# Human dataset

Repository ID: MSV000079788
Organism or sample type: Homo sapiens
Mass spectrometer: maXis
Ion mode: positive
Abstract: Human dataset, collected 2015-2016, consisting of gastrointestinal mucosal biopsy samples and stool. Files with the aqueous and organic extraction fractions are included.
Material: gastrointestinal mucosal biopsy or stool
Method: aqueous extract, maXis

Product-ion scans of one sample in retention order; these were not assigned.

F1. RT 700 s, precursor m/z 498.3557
* 341.3061 [100]
* 112.9993 [55]
* 169.0257 [54]
* 465.2397 [45]
* 367.3213 [37]
* 342.3090 [35]
* 187.0363 [25]
* 124.9351 [22]
* 156.9613 [22]
* 339.2909 [21]
* 292.3375 [17]
* 184.0743 [16]
* 64.9580 [15]
* 496.2517 [13]
* 125.0911 [11]
* 170.0270 [11]
* 191.9707 [11]
* 340.2921 [11]
* 131.1067 [11]
* 151.0084 [11]
* 134.9843 [11]
* 395.0655 [11]
* 402.2094 [10]
* 214.9890 [10]
* 250.2664 [10]
* 369.3273 [10]
* 387.1990 [10]
* 111.1180 [10]

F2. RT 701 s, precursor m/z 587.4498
* 587.4503 [100]
* 299.1397 [32]
* 300.1439 [15]
* 271.1482 [8]
* 566.8051 [6]
* 257.2007 [5]
* 324.9113 [5]
* 186.0216 [5]
* 189.8777 [5]
* 397.2257 [5]
* 558.0133 [5]
* 249.9332 [5]
* 584.3162 [5]
* 129.1001 [5]
* 236.1717 [5]
* 287.8447 [5]
* 527.2192 [5]
* 126.0980 [5]
* 329.2144 [5]
* 395.2947 [5]
* 223.1740 [5]
* 507.2515 [5]
* 549.1783 [5]
* 212.9391 [4]
* 397.8916 [4]
* 369.2089 [4]
* 226.1086 [4]
* 291.2712 [4]

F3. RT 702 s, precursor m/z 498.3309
* 169.0182 [100]
* 341.2899 [83]
* 112.9942 [43]
* 156.9564 [35]
* 465.2078 [34]
* 342.2937 [22]
* 184.0606 [18]
* 339.2741 [16]
* 463.1918 [14]
* 343.2976 [13]
* 175.8169 [12]
* 169.0489 [11]
* 212.9787 [11]
* 244.9534 [11]
* 267.2636 [11]
* 110.0323 [11]
* 453.2771 [10]
* 95.0776 [10]
* 151.1433 [10]
* 134.9741 [10]
* 441.1983 [10]
* 327.8772 [10]
* 163.1365 [10]
* 187.0254 [10]
* 401.9560 [10]
* 276.8864 [9]
* 342.3370 [9]
* 334.2681 [9]

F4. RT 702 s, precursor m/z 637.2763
* 581.2166 [100]
* 582.2224 [42]
* 393.0684 [37]
* 525.1610 [35]
* 337.0067 [17]
* 497.2360 [15]
* 147.1105 [12]
* 526.1609 [10]
* 394.0734 [10]
* 184.0631 [10]
* 449.1223 [9]
* 581.2847 [9]
* 496.2265 [9]
* 337.0760 [9]
* 239.0406 [8]
* 324.1605 [8]
* 295.1211 [8]
* 469.0975 [8]
* 637.2772 [8]
* 332.8486 [8]
* 450.2309 [8]
* 224.1121 [8]
* 580.1935 [7]
* 154.9153 [7]
* 341.2969 [7]
* 355.1431 [7]
* 465.2037 [7]
* 465.2387 [7]

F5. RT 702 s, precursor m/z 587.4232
* 587.4243 [100]
* 299.1239 [47]
* 300.1208 [15]
* 558.0044 [9]
* 475.2551 [8]
* 509.1967 [7]
* 580.4329 [7]
* 211.9906 [7]
* 165.1484 [7]
* 45.0329 [6]
* 268.9854 [6]
* 136.0560 [6]
* 255.0671 [6]
* 455.9981 [6]
* 120.0789 [6]
* 540.2277 [6]
* 306.8909 [6]
* 531.8884 [6]
* 110.0678 [5]
* 169.0244 [5]
* 299.1630 [5]
* 559.9994 [5]
* 324.9819 [5]
* 363.0192 [5]
* 527.3231 [5]
* 257.1061 [5]
* 323.9692 [5]
* 225.0892 [5]

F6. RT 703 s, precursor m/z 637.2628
* 581.2046 [100]
* 393.0609 [41]
* 525.1448 [41]
* 637.2629 [39]
* 336.9998 [32]
* 582.2080 [31]
* 469.0852 [15]
* 394.0628 [13]
* 147.1059 [11]
* 526.1469 [10]
* 239.0303 [7]
* 497.2314 [6]
* 583.2127 [6]
* 395.0635 [5]
* 295.0919 [5]
* 527.1517 [5]
* 283.0853 [4]
* 297.1053 [4]

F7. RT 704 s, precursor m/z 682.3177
* 581.2041 [100]
* 637.2612 [80]
* 525.1399 [51]
* 638.2661 [47]
* 582.2039 [39]
* 583.2086 [23]
* 337.0015 [21]
* 682.3179 [18]
* 393.0570 [17]
* 639.2629 [17]
* 239.0303 [16]
* 469.0846 [16]
* 526.1388 [12]
* 220.0106 [10]
* 394.0610 [10]
* 120.0718 [10]
* 203.1630 [9]
* 363.6971 [9]
* 402.0228 [9]
* 263.2177 [9]
* 330.1306 [9]
* 535.2744 [9]
* 243.9442 [9]
* 392.6838 [9]
* 185.1074 [9]
* 565.9816 [9]
* 327.2056 [9]
* 423.7019 [9]

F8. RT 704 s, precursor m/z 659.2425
* 659.2410 [100]
* 192.0541 [13]
* 639.2612 [11]
* 558.1963 [11]
* 316.8461 [11]
* 374.2272 [11]
* 336.1522 [10]
* 204.0736 [10]
* 277.1351 [10]
* 617.1244 [10]
* 616.1345 [9]
* 287.8894 [9]
* 223.0817 [9]
* 204.1160 [9]
* 584.0990 [8]
* 464.8253 [8]
* 287.1950 [8]
* 640.2632 [8]
* 213.0726 [8]
* 483.8118 [8]
* 615.0472 [8]
* 95.0813 [7]
* 566.1376 [7]
* 379.1190 [7]
* 459.2538 [7]
* 110.0654 [7]
* 186.0569 [7]
* 195.0824 [7]

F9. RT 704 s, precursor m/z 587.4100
* 587.4077 [100]
* 299.1159 [29]
* 163.0009 [10]
* 300.1139 [10]
* 301.1250 [9]
* 233.9008 [8]
* 558.9714 [8]
* 219.0417 [8]
* 339.0055 [7]
* 154.9985 [7]
* 150.1056 [7]
* 281.1902 [7]
* 423.2642 [7]
* 271.1236 [7]
* 327.9240 [7]
* 276.1003 [6]
* 285.1674 [6]
* 141.8330 [6]
* 345.0490 [6]
* 252.1177 [6]
* 240.1004 [6]
* 257.1483 [6]
* 509.1731 [6]
* 79.9833 [6]
* 450.2589 [6]
* 525.1546 [6]
* 557.9832 [6]
* 245.0414 [6]

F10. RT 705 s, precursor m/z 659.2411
* 659.2402 [100]
* 583.2026 [12]
* 149.0647 [8]
* 169.9884 [7]
* 639.2598 [7]
* 270.0688 [7]
* 365.1714 [6]
* 203.0084 [6]
* 81.0228 [6]
* 163.1350 [6]
* 377.2183 [6]
* 188.1619 [6]
* 221.1378 [6]
* 270.0328 [6]
* 286.1644 [6]
* 510.0805 [6]
* 124.0574 [6]
* 466.0763 [6]
* 279.8511 [6]
* 309.8013 [6]
* 212.9705 [6]
* 186.0842 [6]
* 225.9463 [6]
* 360.0283 [6]
* 378.2167 [6]
* 657.2230 [6]
* 149.0161 [5]
* 218.2328 [5]

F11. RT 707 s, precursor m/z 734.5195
* 184.0625 [100]
* 185.0603 [6]
* 490.1418 [5]
* 237.1366 [4]
* 542.2927 [4]
* 226.0716 [4]
* 497.2294 [4]
* 184.0933 [4]

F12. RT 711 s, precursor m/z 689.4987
* 689.4970 [100]
* 497.2602 [8]
* 331.1574 [8]
* 155.1101 [8]
* 252.2651 [8]
* 323.1757 [8]
* 519.2354 [8]
* 623.8000 [7]
* 475.2703 [7]
* 313.2615 [7]
* 601.1422 [7]
* 129.0948 [7]
* 272.1176 [7]
* 504.5072 [7]
* 629.1934 [7]
* 187.0715 [7]
* 250.9125 [7]
* 111.0682 [7]
* 420.9462 [7]
* 54.9435 [6]
* 143.1310 [6]
* 185.1623 [6]
* 264.8706 [6]
* 294.3056 [6]
* 174.9792 [6]
* 346.8835 [6]
* 482.1681 [6]
* 433.1422 [6]

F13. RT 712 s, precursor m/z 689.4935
* 689.4961 [100]
* 346.8917 [9]
* 660.3152 [8]
* 233.1195 [7]
* 421.0822 [7]
* 169.0616 [7]
* 204.0808 [7]
* 258.8274 [7]
* 141.1005 [7]
* 465.2335 [7]
* 324.9943 [7]
* 415.0831 [7]
* 183.0617 [6]
* 328.1411 [6]
* 184.0665 [6]
* 211.1436 [6]
* 98.0912 [6]
* 519.2593 [6]
* 572.1143 [6]
* 639.3273 [6]
* 198.1023 [6]
* 324.8008 [6]
* 459.2704 [6]
* 217.0009 [6]
* 225.1342 [6]
* 620.8708 [6]
* 686.9401 [6]
* 187.0610 [5]

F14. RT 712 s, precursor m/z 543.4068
* 543.4067 [100]
* 136.0533 [10]
* 366.7645 [9]
* 205.0731 [8]
* 333.0056 [7]
* 170.9874 [6]
* 270.2622 [6]
* 403.2539 [6]
* 168.9634 [6]
* 333.2088 [6]
* 258.1275 [5]
* 486.1977 [5]
* 499.2670 [5]
* 134.0160 [5]
* 196.9875 [5]
* 397.0667 [5]
* 498.2726 [5]
* 170.9251 [5]
* 140.9825 [5]
* 371.0635 [5]
* 534.6685 [5]
* 113.1267 [5]
* 105.0620 [5]
* 285.1072 [4]
* 341.8235 [4]
* 124.9916 [4]
* 296.1164 [4]
* 218.9114 [4]

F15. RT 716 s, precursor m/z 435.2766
* 169.0217 [100]
* 112.9970 [69]
* 170.0244 [11]

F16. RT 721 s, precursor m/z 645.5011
* 645.5013 [100]
* 301.1470 [11]
* 475.2888 [8]
* 605.3354 [8]
* 249.1046 [7]
* 272.8623 [7]
* 258.9478 [7]
* 320.7940 [7]
* 152.0589 [7]
* 197.1499 [7]
* 218.0838 [7]
* 385.1731 [7]
* 286.9691 [6]
* 117.0922 [6]
* 541.0500 [6]
* 341.3071 [6]
* 295.1967 [6]
* 314.9287 [6]
* 643.8273 [6]
* 142.9809 [6]
* 168.9633 [6]
* 346.9629 [6]
* 341.1519 [6]
* 395.1619 [6]
* 153.1260 [6]
* 339.2271 [6]
* 526.7747 [6]
* 226.0161 [6]

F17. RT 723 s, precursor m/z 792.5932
* 184.0742 [100]
* 792.5989 [80]
* 605.5505 [72]
* 606.5632 [37]
* 159.0888 [20]
* 605.6204 [19]
* 185.0783 [17]
* 397.7087 [14]
* 270.9728 [14]
* 607.5609 [14]
* 356.2046 [14]
* 120.0830 [13]
* 171.0769 [13]
* 497.2693 [13]
* 502.2451 [13]
* 495.9435 [13]
* 433.2516 [12]
* 209.0860 [12]
* 320.0914 [12]
* 260.9770 [12]
* 341.3037 [12]
* 115.0848 [11]
* 187.1202 [11]
* 279.1122 [11]
* 185.1658 [11]
* 231.1088 [11]
* 318.2128 [11]
* 715.9221 [11]

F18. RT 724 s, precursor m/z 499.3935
* 499.3950 [100]
* 497.2655 [27]
* 112.9991 [23]
* 169.0236 [23]
* 342.3074 [19]
* 465.2321 [19]
* 341.3026 [13]
* 170.0292 [12]
* 156.9588 [9]
* 254.2499 [9]
* 496.3521 [8]
* 161.1034 [8]
* 189.0453 [7]
* 318.9647 [7]
* 288.9713 [7]
* 119.0813 [7]
* 155.0190 [7]
* 286.9339 [7]
* 301.1331 [6]
* 455.1136 [6]
* 186.9820 [6]
* 184.0744 [6]
* 279.9796 [6]
* 294.9867 [6]
* 322.1179 [6]
* 345.2964 [6]
* 149.0212 [6]
* 210.9098 [6]

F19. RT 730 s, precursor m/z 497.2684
* 497.2654 [100]
* 156.9608 [58]
* 465.2327 [35]
* 212.9867 [26]
* 466.2332 [24]
* 184.0739 [22]
* 341.2967 [18]
* 170.0317 [17]
* 124.9401 [16]
* 341.2414 [15]
* 495.2437 [14]
* 112.9970 [14]
* 463.2143 [12]
* 441.2130 [12]
* 342.3030 [12]
* 169.0264 [11]
* 173.1486 [10]
* 140.0656 [10]
* 173.0100 [10]
* 251.1090 [10]
* 98.9838 [10]
* 104.9549 [10]
* 253.0626 [9]
* 314.0700 [9]
* 158.9608 [9]
* 342.9731 [9]
* 252.9487 [9]
* 495.3149 [9]

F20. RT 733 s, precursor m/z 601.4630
* 601.4666 [100]
* 341.3109 [19]
* 407.0840 [9]
* 98.9843 [9]
* 230.9195 [8]
* 557.3376 [8]
* 228.0648 [7]
* 137.0938 [7]
* 402.4090 [7]
* 468.1457 [7]
* 532.2155 [7]
* 343.2986 [7]
* 402.1339 [7]
* 476.1450 [7]
* 262.9486 [7]
* 264.2718 [7]
* 377.1965 [7]
* 219.7633 [6]
* 347.7252 [6]
* 377.3084 [6]
* 109.0990 [6]
* 121.0688 [6]
* 145.1669 [6]
* 245.9519 [6]
* 222.1893 [6]
* 232.1052 [6]
* 340.1861 [6]
* 479.3254 [6]

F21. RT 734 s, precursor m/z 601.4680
* 601.4675 [100]
* 341.3152 [11]
* 342.3630 [11]
* 450.1331 [11]
* 165.1651 [11]
* 407.1837 [11]
* 240.8617 [11]
* 330.2606 [10]
* 319.2917 [9]
* 148.9115 [9]
* 354.1966 [9]
* 196.9927 [9]
* 465.2424 [9]
* 411.3176 [9]
* 237.1188 [9]
* 538.7426 [9]
* 557.3657 [9]
* 460.2906 [9]
* 315.2306 [8]
* 322.9930 [8]
* 459.2761 [8]
* 460.7470 [8]
* 197.0373 [8]
* 496.2402 [8]
* 531.1886 [8]
* 304.2632 [8]
* 529.3119 [8]
* 557.1827 [8]

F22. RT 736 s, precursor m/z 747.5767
* 184.0764 [100]
* 747.5739 [37]
* 185.0809 [11]
* 225.9337 [7]
* 605.5554 [7]
* 186.0849 [6]
* 467.2906 [5]
* 447.3755 [5]
* 472.3403 [5]
* 367.3202 [5]
* 447.2578 [5]
* 606.5618 [5]
* 462.1226 [4]
* 338.0000 [4]

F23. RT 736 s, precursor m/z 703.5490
* 703.5482 [100]
* 338.1955 [45]
* 174.0012 [20]
* 184.0800 [18]
* 282.1656 [18]
* 313.2791 [18]
* 279.2780 [17]
* 136.0649 [16]
* 147.8863 [15]
* 114.0414 [15]
* 188.0202 [14]
* 340.2941 [13]
* 180.0603 [13]
* 125.1358 [13]
* 314.2923 [13]
* 159.0924 [12]
* 236.1611 [12]
* 268.1169 [12]
* 282.0988 [12]
* 606.2000 [12]
* 141.9758 [12]
* 184.0205 [12]
* 210.0869 [12]
* 214.0906 [12]
* 183.1463 [11]
* 185.8897 [11]
* 198.0341 [11]
* 257.2504 [11]

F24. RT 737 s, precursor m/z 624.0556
* 622.0497 [100]
* 540.0243 [17]
* 478.0035 [6]
* 558.0333 [6]
* 476.0086 [4]
* 393.9827 [4]

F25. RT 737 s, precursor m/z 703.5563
* 703.5546 [100]
* 184.0802 [35]
* 250.2606 [20]
* 129.9768 [18]
* 338.2074 [16]
* 339.3004 [12]
* 313.2810 [10]
* 375.2352 [10]
* 307.3183 [10]
* 309.9375 [10]
* 506.5167 [10]
* 264.2782 [9]
* 428.2195 [9]
* 222.0715 [9]
* 268.2680 [9]
* 416.7587 [9]
* 565.5712 [9]
* 317.1426 [8]
* 324.1692 [8]
* 466.3206 [8]
* 343.2279 [8]
* 111.1256 [8]
* 314.2877 [8]
* 138.0562 [8]
* 361.3255 [8]
* 133.0870 [7]
* 254.0684 [7]
* 169.1936 [7]

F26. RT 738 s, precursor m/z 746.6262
* 184.0795 [100]
* 746.6270 [16]
* 185.0809 [12]
* 605.5674 [8]
* 186.0809 [7]
* 204.0975 [6]
* 293.0232 [5]
* 120.1054 [5]
* 64.9872 [4]
* 505.3570 [4]
* 144.8577 [4]
* 158.0928 [4]
* 215.9556 [4]
* 282.1653 [4]

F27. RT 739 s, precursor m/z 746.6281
* 184.0791 [100]
* 185.0808 [15]
* 744.6152 [9]
* 605.5652 [6]

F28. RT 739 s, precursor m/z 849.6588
* 849.6543 [100]
* 185.1752 [16]
* 661.7903 [14]
* 93.0781 [14]
* 458.7305 [12]
* 649.5892 [12]
* 207.1760 [12]
* 302.1115 [12]
* 519.2737 [11]
* 593.0428 [11]
* 114.0581 [11]
* 187.0854 [11]
* 645.5928 [11]
* 288.1452 [11]
* 403.2371 [11]
* 159.0945 [10]
* 204.0936 [10]
* 537.5529 [10]
* 171.1159 [10]
* 234.1865 [10]
* 695.3951 [10]
* 755.4109 [10]
* 136.0671 [10]
* 183.2192 [10]
* 241.0873 [10]
* 538.2773 [10]
* 129.1070 [10]
* 449.2683 [10]

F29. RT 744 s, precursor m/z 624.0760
* 622.0732 [100]
* 540.0428 [19]
* 478.0232 [7]
* 558.0544 [6]
* 456.0191 [4]

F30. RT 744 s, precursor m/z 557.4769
* 557.4761 [100]
* 272.9409 [17]
* 519.2836 [16]
* 497.3027 [14]
* 129.0841 [11]
* 312.1930 [11]
* 393.0995 [11]
* 262.9641 [11]
* 385.2212 [11]
* 189.0150 [11]
* 291.1757 [10]
* 391.3790 [10]
* 213.8538 [9]
* 499.3312 [9]
* 229.1713 [9]
* 264.2767 [9]
* 142.9529 [9]
* 198.9174 [9]
* 498.1046 [9]
* 130.0797 [8]
* 159.1026 [8]
* 181.1697 [8]
* 266.9723 [8]
* 449.2912 [8]
* 260.9393 [8]
* 310.1591 [8]
* 321.0606 [8]
* 216.9580 [8]

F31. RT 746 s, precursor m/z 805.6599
* 805.6622 [100]
* 184.0864 [34]
* 307.1788 [16]
* 225.1522 [16]
* 368.2022 [16]
* 110.0769 [15]
* 184.8175 [15]
* 480.2800 [15]
* 474.3001 [15]
* 540.8383 [14]
* 126.0138 [14]
* 267.0132 [14]
* 152.1187 [14]
* 284.1536 [14]
* 311.1600 [14]
* 725.4799 [14]
* 183.0839 [14]
* 476.3411 [14]
* 233.1838 [13]
* 739.4355 [13]
* 459.6517 [13]
* 264.2916 [13]
* 159.1028 [13]
* 435.2938 [13]
* 565.4335 [13]
* 632.4124 [13]
* 103.0667 [13]
* 120.0934 [13]

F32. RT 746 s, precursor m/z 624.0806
* 622.0776 [100]
* 540.0474 [14]
* 478.0257 [7]
* 393.9991 [4]
* 558.0586 [4]

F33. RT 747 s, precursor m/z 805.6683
* 805.6699 [100]
* 184.0887 [22]
* 136.0836 [16]
* 556.4359 [15]
* 325.0182 [14]
* 142.0936 [14]
* 399.2939 [14]
* 520.4019 [12]
* 179.1952 [12]
* 625.5657 [12]
* 159.1096 [12]
* 273.1472 [11]
* 204.1056 [11]
* 212.1197 [11]
* 173.0642 [11]
* 476.3127 [11]
* 111.1293 [11]
* 204.2064 [10]
* 227.1279 [10]
* 266.1454 [10]
* 496.1928 [10]
* 123.1282 [10]
* 147.0266 [10]
* 264.1353 [10]
* 644.0281 [10]
* 749.5766 [10]
* 294.9678 [10]
* 753.0662 [10]

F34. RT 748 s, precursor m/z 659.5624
* 659.5609 [100]
* 204.1042 [13]
* 366.9071 [12]
* 519.3073 [12]
* 186.0924 [11]
* 560.3442 [9]
* 144.0935 [9]
* 178.1138 [9]
* 356.2385 [9]
* 527.2173 [9]
* 615.2335 [8]
* 321.8960 [8]
* 425.3344 [8]
* 576.2239 [8]
* 124.0963 [8]
* 138.0634 [8]
* 381.9410 [8]
* 536.2523 [8]
* 642.3896 [8]
* 175.0232 [8]
* 288.1858 [8]
* 525.3430 [8]
* 543.5828 [8]
* 151.1627 [7]
* 190.9166 [7]
* 223.1836 [7]
* 342.2596 [7]
* 504.1508 [7]

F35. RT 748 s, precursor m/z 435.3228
* 169.0395 [100]
* 113.0088 [73]
* 170.0410 [17]
* 138.1099 [6]
* 94.9976 [5]
* 95.0977 [5]
* 156.9980 [5]
* 274.1629 [5]
* 311.1934 [5]
* 418.2991 [5]
* 163.1268 [4]
* 47.9609 [4]
* 104.0575 [4]
* 168.8378 [4]
* 175.0175 [4]
* 185.0484 [4]

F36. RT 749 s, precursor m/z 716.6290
* 264.2895 [100]
* 184.0882 [43]
* 518.5338 [30]
* 282.3034 [24]
* 265.2911 [20]
* 252.2875 [17]
* 506.5283 [13]
* 698.6089 [11]
* 536.5496 [10]
* 520.5502 [10]
* 507.5339 [9]
* 272.2814 [8]
* 444.3682 [8]
* 519.5397 [8]
* 283.3040 [7]
* 296.2832 [7]
* 534.5265 [7]
* 240.9439 [7]
* 537.5510 [7]
* 565.1108 [6]
* 508.5337 [6]
* 575.9081 [6]
* 698.2762 [6]
* 166.1134 [6]
* 128.1142 [5]
* 490.5402 [5]
* 165.1759 [5]
* 360.3583 [5]

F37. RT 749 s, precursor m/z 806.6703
* 806.6791 [100]
* 475.3194 [83]
* 184.0885 [60]
* 625.5675 [55]
* 316.2248 [47]
* 204.1038 [40]
* 110.0823 [39]
* 316.1541 [37]
* 383.2547 [37]
* 164.1032 [33]
* 184.9051 [33]
* 231.1800 [33]
* 709.9284 [33]
* 412.2510 [33]
* 467.4311 [33]
* 540.3285 [33]
* 242.9755 [32]
* 558.8714 [32]
* 789.5221 [32]
* 670.1826 [31]
* 249.1559 [30]
* 175.1255 [30]
* 341.9502 [30]
* 498.3044 [30]
* 185.1349 [29]
* 132.9998 [29]
* 133.0961 [29]
* 146.9941 [29]

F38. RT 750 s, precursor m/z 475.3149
* 475.3142 [100]
* 307.1315 [76]
* 251.0668 [51]
* 363.2007 [39]
* 341.3296 [26]
* 134.9927 [22]
* 147.1265 [19]
* 251.1073 [17]
* 443.2837 [16]
* 364.1869 [16]
* 381.3242 [16]
* 177.0086 [16]
* 169.0383 [15]
* 209.0309 [14]
* 342.3324 [14]
* 339.3094 [12]
* 473.2961 [12]
* 123.1227 [11]
* 252.0725 [11]
* 457.3055 [11]
* 249.2778 [10]
* 296.0722 [10]
* 419.2681 [10]
* 135.1357 [10]
* 171.1172 [10]
* 239.0204 [10]
* 231.1600 [9]
* 379.3250 [9]

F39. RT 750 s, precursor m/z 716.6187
* 264.2878 [100]
* 518.5300 [27]
* 265.2908 [19]
* 252.2861 [19]
* 536.5418 [16]
* 184.0863 [16]
* 282.3004 [13]
* 519.5359 [11]
* 537.5445 [10]
* 247.2639 [8]
* 538.5557 [7]
* 507.5241 [6]
* 272.2808 [6]
* 520.5439 [6]
* 506.5295 [5]
* 253.2915 [5]
* 698.6116 [4]

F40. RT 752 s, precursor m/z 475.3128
* 475.3120 [100]
* 341.3288 [31]
* 251.0605 [25]
* 134.9908 [23]
* 381.3228 [19]
* 363.1967 [19]
* 307.1299 [18]
* 473.2945 [15]
* 177.0009 [14]
* 364.2007 [14]
* 382.3168 [13]
* 342.3358 [12]
* 308.1436 [11]
* 313.8383 [9]
* 129.0793 [8]
* 339.3147 [8]
* 458.3067 [8]
* 214.0191 [7]
* 135.9901 [7]
* 105.0804 [7]
* 153.1044 [7]
* 184.9015 [7]
* 223.9883 [7]
* 305.1411 [7]
* 340.3624 [7]
* 457.2978 [7]
* 182.1205 [7]
* 317.1326 [7]

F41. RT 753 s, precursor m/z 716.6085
* 264.2841 [100]
* 518.5209 [24]
* 265.2853 [21]
* 252.2823 [21]
* 536.5333 [12]
* 282.2943 [12]
* 519.5254 [10]
* 506.5211 [9]
* 184.0834 [7]
* 272.2719 [7]
* 520.5353 [6]
* 537.5363 [5]
* 698.5942 [5]
* 507.5246 [4]

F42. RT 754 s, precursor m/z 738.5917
* 738.5903 [100]
* 184.0837 [53]
* 735.6117 [8]
* 283.2992 [7]
* 467.2951 [6]
* 153.0932 [5]
* 185.0869 [5]
* 576.5239 [5]
* 716.9357 [5]
* 136.0885 [5]
* 422.2909 [5]
* 249.0808 [5]
* 619.4553 [5]
* 513.6896 [4]
* 519.3141 [4]
* 543.3416 [4]
* 727.1970 [4]
* 716.5259 [4]
* 446.2366 [4]
* 734.6243 [4]
* 231.9911 [4]
* 679.1867 [4]
* 142.0875 [4]
* 353.2303 [4]
* 453.2304 [4]
* 346.1452 [4]
* 494.3333 [4]
* 99.0492 [4]

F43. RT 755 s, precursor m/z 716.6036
* 264.2813 [100]
* 518.5189 [22]
* 252.2789 [20]
* 265.2846 [17]
* 536.5305 [11]
* 519.5222 [11]
* 184.0832 [9]
* 282.2929 [9]
* 537.5311 [7]
* 520.5343 [7]
* 698.5881 [6]
* 506.5186 [5]
* 272.2713 [5]

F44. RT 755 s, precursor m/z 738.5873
* 738.5853 [100]
* 184.0817 [28]
* 185.0840 [7]
* 649.8463 [3]
* 167.0780 [3]
* 186.0840 [3]
* 257.9503 [3]
* 736.6101 [3]
* 555.5641 [3]
* 272.2780 [3]
* 359.2758 [3]
* 425.7343 [3]
* 459.1157 [3]
* 157.0726 [3]
* 300.1700 [3]
* 396.2554 [3]
* 84.8651 [3]
* 701.1722 [3]
* 735.9824 [3]
* 163.1545 [3]
* 597.2140 [3]
* 576.5290 [3]
* 659.0049 [3]
* 721.7018 [3]
* 170.0408 [2]
* 735.5300 [2]
* 320.8802 [2]
* 367.8685 [2]

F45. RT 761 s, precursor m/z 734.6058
* 184.0819 [100]
* 185.0851 [11]
* 734.6088 [9]
* 340.3078 [6]
* 186.0862 [4]
* 125.0070 [4]
* 339.3089 [4]
* 497.2821 [4]

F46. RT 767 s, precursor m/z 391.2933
* 149.0266 [100]
* 121.0337 [20]
* 150.0332 [16]
* 389.3542 [13]
* 149.1394 [10]
* 310.0230 [10]
* 155.0135 [10]
* 143.0061 [9]
* 184.8945 [9]
* 294.2339 [9]
* 151.0389 [9]
* 153.0415 [9]
* 297.1017 [9]
* 364.2081 [9]
* 220.0779 [8]
* 106.0727 [8]
* 181.1297 [8]
* 124.0914 [8]
* 229.9563 [8]
* 337.1541 [7]
* 108.0555 [7]
* 289.1989 [7]
* 163.0057 [7]
* 217.8923 [7]
* 179.0383 [6]
* 389.2566 [6]
* 253.9051 [6]
* 204.0666 [6]

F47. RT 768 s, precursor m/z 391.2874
* 149.0257 [100]
* 179.0714 [13]
* 389.3359 [12]
* 233.0090 [10]
* 155.0138 [10]
* 351.2534 [10]
* 176.0649 [10]
* 277.9165 [9]
* 150.0207 [9]
* 346.1938 [9]
* 132.9773 [9]
* 154.0156 [9]
* 184.8876 [9]
* 389.2810 [8]
* 128.9870 [8]
* 105.0710 [8]
* 157.1047 [8]
* 257.1920 [8]
* 310.1779 [8]
* 138.0238 [7]
* 173.0107 [7]
* 389.2222 [7]
* 167.0390 [7]
* 236.8970 [7]
* 207.1404 [7]
* 227.2075 [7]
* 348.1160 [6]
* 269.1486 [6]

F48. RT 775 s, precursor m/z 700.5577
* 264.2626 [100]
* 265.2652 [15]
* 184.0699 [15]
* 520.4976 [12]
* 282.2739 [12]
* 521.5046 [9]
* 502.4905 [9]
* 313.2637 [8]
* 252.2645 [7]
* 504.5006 [5]
* 184.8866 [5]
* 253.2697 [5]
* 135.1130 [5]
* 227.9644 [5]
* 256.2601 [5]
* 340.2874 [4]
* 59.9974 [4]
* 265.3063 [4]
* 339.2929 [4]

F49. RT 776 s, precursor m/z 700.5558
* 264.2617 [100]
* 184.0692 [23]
* 265.2659 [20]
* 282.2749 [19]
* 520.4901 [14]
* 502.4888 [13]
* 252.2611 [11]
* 184.8862 [9]
* 522.5077 [8]
* 313.2608 [7]
* 682.5512 [7]
* 257.2689 [7]
* 341.2966 [7]
* 284.2873 [7]
* 521.5059 [6]
* 253.2608 [6]
* 503.4851 [5]
* 283.2756 [5]
* 476.6536 [5]
* 497.2355 [5]
* 185.0720 [5]
* 695.4630 [5]
* 264.0616 [5]
* 157.1183 [4]
* 331.2219 [4]
* 266.2732 [4]
* 347.9276 [4]
* 225.1565 [4]

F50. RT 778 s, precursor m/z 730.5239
* 184.0678 [100]
* 339.2788 [19]
* 730.5219 [10]
* 532.4899 [6]
* 135.1095 [6]
* 282.2690 [5]
* 124.9947 [5]
* 551.4992 [5]
* 169.2018 [4]
* 185.0698 [4]
* 278.2744 [4]
* 591.5411 [4]

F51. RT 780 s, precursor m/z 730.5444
* 184.0676 [100]
* 339.2805 [26]
* 264.2592 [14]
* 340.2817 [14]
* 520.4938 [8]
* 185.0712 [7]
* 108.0889 [7]
* 435.2851 [6]
* 329.3090 [6]
* 560.2147 [6]
* 177.1081 [5]
* 278.2793 [5]
* 399.8565 [5]
* 307.2923 [5]
* 186.0658 [5]
* 466.3137 [5]
* 545.4274 [5]
* 312.9952 [5]
* 392.2791 [5]
* 570.5231 [5]
* 123.8587 [5]
* 155.0067 [5]
* 314.0229 [5]
* 133.0812 [5]
* 532.4926 [5]
* 162.0465 [4]
* 224.8719 [4]
* 197.9598 [4]
